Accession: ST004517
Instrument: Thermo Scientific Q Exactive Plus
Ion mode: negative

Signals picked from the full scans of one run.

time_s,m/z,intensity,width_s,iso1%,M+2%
883,639.4952,1.1e5,13,-,-
884,106.0410,6.5e5,2,-,-
885,329.2486,9.7e4,3,25,-
885,116.9285,8.7e5,7,-,-
886,84.9907,5.5e5,11,-,-
886,341.1425,8.5e4,2,-,-
887,116.9209,4.2e5,7,7,14
887,99.9258,3.4e5,14,11,3
887,132.8679,1.6e5,10,-,-
887,398.1321,1.3e5,4,-,-
887,134.8652,1.0e5,9,-,-
887,369.2646,8.6e4,3,-,-
888,101.9337,4.4e5,5,5,-
888,145.9236,2.8e5,10,9,-
888,377.2728,2.7e5,4,22,-
888,134.8947,2.0e5,20,-,-
888,271.2280,2.0e5,4,16,-
888,187.9419,1.8e5,4,-,-
888,311.1688,1.7e5,3,21,9
888,265.1481,1.3e5,3,13,-
888,642.3955,1.2e5,3,46,8
888,114.9340,1.1e5,4,-,-
888,559.4731,1.0e5,2,29,-
888,232.9312,1.0e5,4,19,-
888,353.2004,9.4e4,3,18,-
888,231.9317,9.3e5,4,-,-
888,279.2330,7.3e5,2,19,-
888,379.1582,4.3e5,4,25,4
888,98.9391,1.9e5,6,-,-
888,248.9606,1.3e5,4,-,-
888,142.9290,1.2e5,10,-,-
888,128.0353,1.1e5,4,-,-
888,586.5052,1.1e5,7,32,8
888,325.2385,9.4e4,2,-,-
888,339.2000,8.4e4,3,26,-
889,458.2947,6.9e5,3,27,3
889,106.0410,2.7e5,2,-,-
889,421.2267,1.9e5,6,23,-
889,102.9320,1.0e5,6,-,-
889,364.2497,9.5e4,4,-,-
889,473.3121,1.9e5,3,26,-
890,391.2621,3.2e5,3,22,28
890,512.3230,8.3e4,3,31,-
891,101.9808,2.7e5,3,-,-
891,431.3165,1.1e5,3,31,-
893,475.3428,2.8e5,3,34,5
893,101.9337,2.7e5,7,-,-
893,362.2371,2.6e5,6,20,4
893,561.3642,2.4e5,3,33,6
893,397.2263,2.1e5,5,18,3
893,429.1949,1.0e5,3,24,-
893,412.2891,9.9e4,3,26,-
893,365.2463,9.5e4,3,26,36
893,600.3754,9.4e4,3,29,9
893,383.3530,8.4e4,13,32,-
893,325.1843,8.7e5,19,-,-
893,503.2142,1.7e5,3,34,16
893,354.3015,1.1e5,2,22,-
894,606.2413,5.6e5,4,43,20
894,329.2487,1.4e5,5,22,-
895,484.3105,8.2e4,2,28,-
896,106.0410,4.7e5,2,-,-
896,89.0244,1.8e5,3,-,-
897,169.0255,4.4e5,7,-,-
897,326.1877,1.6e5,20,-,-
897,375.1848,2.3e5,6,24,-
898,421.1904,9.3e4,6,30,11
898,116.9285,4.5e5,5,-,-
899,313.2385,3.2e5,3,19,-
899,461.3635,1.1e5,3,32,-
900,653.3012,1.1e5,6,38,10
901,124.0015,7.3e5,14,-,-
901,106.0410,5.7e5,4,-,-
901,101.9808,4.1e5,20,-,-
901,146.9660,1.1e5,22,-,-
901,258.9949,9.6e4,18,-,-
901,84.9907,5.8e5,15,-,-
901,191.0075,3.9e5,20,-,-
901,151.9965,1.7e5,22,-,-
901,168.9867,1.3e5,20,4,-
901,152.9781,1.2e5,23,-,-
901,173.9785,1.2e5,20,-,-
901,219.9840,1.0e5,19,6,-
903,106.0410,6.4e5,2,-,-
903,116.9284,3.9e5,4,-,-
904,298.0057,1.9e5,19,13,-
905,84.9907,5.1e5,11,-,-
905,483.3152,2.1e5,8,32,-
906,368.3168,1.3e5,3,25,-
907,106.0410,7.0e5,2,-,-
908,144.9234,8.9e5,4,-,-
908,124.0015,6.3e5,2,-,-
908,90.0097,9.9e4,2,-,-
908,107.0363,8.3e4,3,-,-
909,428.3168,1.6e5,3,24,-
910,124.0015,5.7e5,5,-,-
911,299.2592,9.1e5,3,19,2
911,481.1572,1.4e5,3,38,-
911,384.2756,1.1e5,3,25,-
914,116.9285,5.4e5,8,-,-
